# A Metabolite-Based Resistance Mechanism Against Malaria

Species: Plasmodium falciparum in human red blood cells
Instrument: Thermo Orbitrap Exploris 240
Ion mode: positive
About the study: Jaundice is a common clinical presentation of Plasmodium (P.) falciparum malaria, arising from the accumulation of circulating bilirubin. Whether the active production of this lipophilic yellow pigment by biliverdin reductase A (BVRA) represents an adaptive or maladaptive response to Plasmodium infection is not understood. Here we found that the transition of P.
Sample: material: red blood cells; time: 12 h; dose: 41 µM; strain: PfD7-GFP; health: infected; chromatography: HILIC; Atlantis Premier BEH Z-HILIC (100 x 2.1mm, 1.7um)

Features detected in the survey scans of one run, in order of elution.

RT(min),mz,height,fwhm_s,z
0.02,85.076,4.1e5,2,-
0.04,616.175,1.5e5,3,1
0.15,393.338,1.3e5,40,1
0.17,194.117,2.0e5,12,-
0.32,194.117,2.1e5,17,-
0.70,721.505,8.7e4,5,1
0.70,707.490,7.4e4,5,-
0.72,647.457,5.5e5,5,1
0.72,680.479,2.9e5,6,-
0.72,554.175,2.2e5,5,1
0.72,663.452,1.5e5,6,1
0.72,628.193,1.5e5,4,1
0.72,750.405,1.2e5,5,1
0.72,702.212,9.1e4,4,-
0.72,463.130,8.4e4,4,-
0.72,371.100,6.6e4,4,-
0.73,637.467,3.6e5,5,2
0.73,659.480,3.3e5,5,2
0.73,615.454,3.2e5,5,2
0.73,623.451,3.0e5,5,2
0.73,703.506,2.9e5,5,2
0.73,645.465,2.6e5,5,2
0.73,571.428,2.6e5,5,2
0.73,593.441,2.5e5,5,2
0.73,681.495,2.4e5,5,2
0.73,667.478,2.2e5,5,2
0.73,725.519,2.0e5,5,2
0.73,535.399,2.0e5,5,2
0.73,585.269,1.7e5,5,1
0.73,549.415,1.6e5,5,2
0.73,747.532,1.6e5,5,2
0.73,448.290,1.6e5,5,-
0.73,689.490,1.5e5,5,2
0.73,403.232,1.4e5,5,-
0.73,513.386,1.2e5,6,2
0.73,711.503,1.2e5,5,2
0.73,584.262,1.1e5,5,-
0.73,733.517,9.4e4,5,2
0.73,442.329,8.9e4,4,-
0.73,505.389,8.4e4,5,-
0.73,486.355,8.1e4,5,-
0.73,769.546,7.7e4,6,2
0.73,480.156,7.7e4,5,-
0.73,425.214,7.6e4,5,-
0.73,480.334,7.5e4,5,-
0.75,380.336,5.3e5,5,1
0.75,319.284,4.2e5,5,1
0.75,364.341,4.1e5,5,1
0.75,424.363,3.4e5,5,1
0.75,601.438,2.9e5,5,2
0.75,267.172,2.6e5,5,1
0.75,579.425,2.5e5,5,2
0.75,438.378,2.3e5,10,1
0.75,468.389,2.2e5,7,1
0.75,378.212,2.1e5,5,-
0.75,557.412,2.0e5,5,2
0.75,512.415,1.9e5,6,1
0.75,408.368,1.9e5,7,1
0.75,390.313,1.7e5,5,-
0.75,354.336,1.7e5,5,-
0.75,289.273,1.6e5,5,-
0.75,556.441,1.4e5,8,1
0.75,377.325,1.4e5,5,-
0.75,527.402,1.4e5,5,2
0.75,422.383,1.4e5,5,-
0.75,406.243,1.3e5,5,-
0.75,491.373,1.1e5,5,-
0.75,363.310,1.1e5,5,-
0.75,371.255,1.1e5,5,-
0.75,600.467,1.1e5,5,1
0.75,355.281,1.0e5,5,-
0.75,463.342,9.7e4,5,-
0.75,397.378,9.1e4,5,-
0.75,644.493,9.0e4,6,-
0.75,570.456,9.0e4,16,-
0.75,348.310,8.9e4,5,-
0.75,492.363,8.9e4,6,2
0.75,485.355,8.3e4,5,2
0.75,399.394,8.1e4,5,-
0.75,470.350,7.8e4,6,-
0.75,370.331,7.6e4,6,-
0.75,507.368,7.6e4,5,-
0.75,291.231,7.4e4,5,-
0.75,422.364,7.3e4,5,-
0.75,413.373,7.2e4,6,-
0.75,755.529,7.1e4,5,2
0.75,411.357,6.8e4,5,-
0.75,536.389,6.8e4,5,2
0.76,308.279,4.3e5,5,1
0.76,291.252,2.4e5,5,-
0.76,322.295,2.2e5,5,-
0.76,352.305,1.9e5,5,-
0.76,305.268,1.6e5,5,-
0.76,306.300,1.4e5,5,-
0.76,366.321,1.2e5,5,-
0.76,364.196,1.0e5,5,-
0.76,368.315,9.7e4,6,-
0.76,372.347,9.4e4,5,-
0.76,366.300,7.9e4,6,-
0.76,615.244,7.4e4,10,-
0.76,392.227,7.0e4,6,-
0.76,298.274,6.9e4,8,-
0.76,273.221,6.8e4,5,-
0.78,171.138,5.7e5,5,-
0.78,272.143,3.6e5,5,1
0.78,284.961,3.4e5,3,-
0.78,286.958,2.8e5,5,-
0.78,418.334,1.8e5,5,1
0.78,299.182,1.8e5,5,-
0.78,368.264,1.6e5,6,-
0.78,158.154,1.2e5,5,-
0.78,234.161,1.2e5,4,-
0.78,208.096,1.2e5,5,-
0.78,661.155,1.1e5,5,-
0.78,359.159,1.0e5,7,-
0.78,500.378,9.4e4,5,-
0.78,384.310,8.4e4,6,-
0.78,308.206,7.7e4,6,-
0.78,396.331,7.6e4,6,-
0.78,460.268,7.4e4,5,-
0.78,678.182,7.3e4,5,-
0.78,308.243,6.8e4,6,-
0.79,254.102,3.6e5,6,-
0.79,331.128,3.2e5,5,1
0.79,293.195,2.7e5,5,-
0.79,547.218,2.1e5,7,1
0.79,432.237,2.1e5,5,-
0.79,442.337,1.8e5,6,-
0.79,310.222,1.7e5,5,-
0.79,225.196,1.6e5,5,-
0.79,338.253,1.5e5,5,-
0.79,178.086,1.3e5,3,-
0.79,315.156,1.1e5,5,-
0.79,271.107,1.0e5,4,-
0.79,286.159,9.0e4,4,-
0.79,172.169,9.0e4,4,-
0.79,258.206,8.6e4,6,-
0.79,281.083,7.9e4,4,-
0.79,324.201,6.6e4,8,-
0.79,340.269,6.5e4,5,-
0.81,384.295,4.1e5,5,1
0.81,392.217,2.9e5,5,-
0.81,269.128,2.4e5,5,-
0.81,625.177,2.2e5,8,1
0.81,272.222,2.0e5,5,-
0.81,404.206,1.7e5,5,1
0.81,324.237,1.7e5,5,-
0.81,255.112,1.5e5,7,-
0.81,369.141,1.3e5,5,-
0.81,240.086,1.1e5,9,-
0.81,279.180,9.8e4,5,-
0.81,391.186,8.9e4,6,-
0.81,254.211,8.1e4,5,-
0.81,296.206,7.7e4,8,-
0.81,385.115,7.2e4,8,-
0.81,629.173,7.1e4,7,-
0.81,256.227,7.1e4,9,-
0.81,273.253,6.7e4,5,-
0.82,665.244,4.5e5,6,1
0.82,99.100,4.1e5,8,-
0.82,184.096,3.1e5,4,-
0.82,375.154,2.5e5,8,1
0.82,82.065,2.2e5,8,-
0.82,152.070,2.0e5,5,-
0.82,182.154,2.0e5,4,-
0.82,116.107,1.4e5,11,-
0.82,288.138,1.3e5,6,-
0.82,367.268,1.1e5,5,-
0.82,211.169,6.8e4,5,-
0.84,345.144,4.6e5,7,1
0.84,214.180,4.3e5,5,1
0.84,242.175,3.8e5,5,-
0.84,194.081,2.0e5,7,-
0.84,438.259,1.9e5,5,-
0.84,272.112,1.9e5,6,-
0.84,354.284,1.7e5,5,-
0.84,282.068,1.3e5,4,-
0.84,249.169,1.3e5,4,-
0.84,331.209,1.2e5,5,-
0.84,287.232,1.1e5,4,-
0.84,289.248,7.5e4,4,-
0.84,268.211,7.4e4,6,-
0.84,256.299,6.9e4,7,-
0.86,318.167,5.1e5,4,-
0.86,377.170,4.4e5,6,1
0.86,216.195,3.4e5,4,-
0.86,200.164,2.2e5,6,-
0.86,228.159,2.1e5,5,-
0.86,599.249,1.8e5,6,1
0.86,274.141,1.7e5,3,-
0.86,266.172,1.6e5,4,-
0.86,198.185,1.3e5,5,-
0.86,312.238,1.0e5,5,-
0.86,647.234,7.0e4,6,-
0.86,208.169,6.8e4,7,-
0.86,356.264,6.5e4,4,-
0.87,230.175,5.6e5,4,-
0.87,212.164,5.6e5,4,-
0.87,224.091,5.1e5,5,-
0.87,378.202,4.3e5,6,1
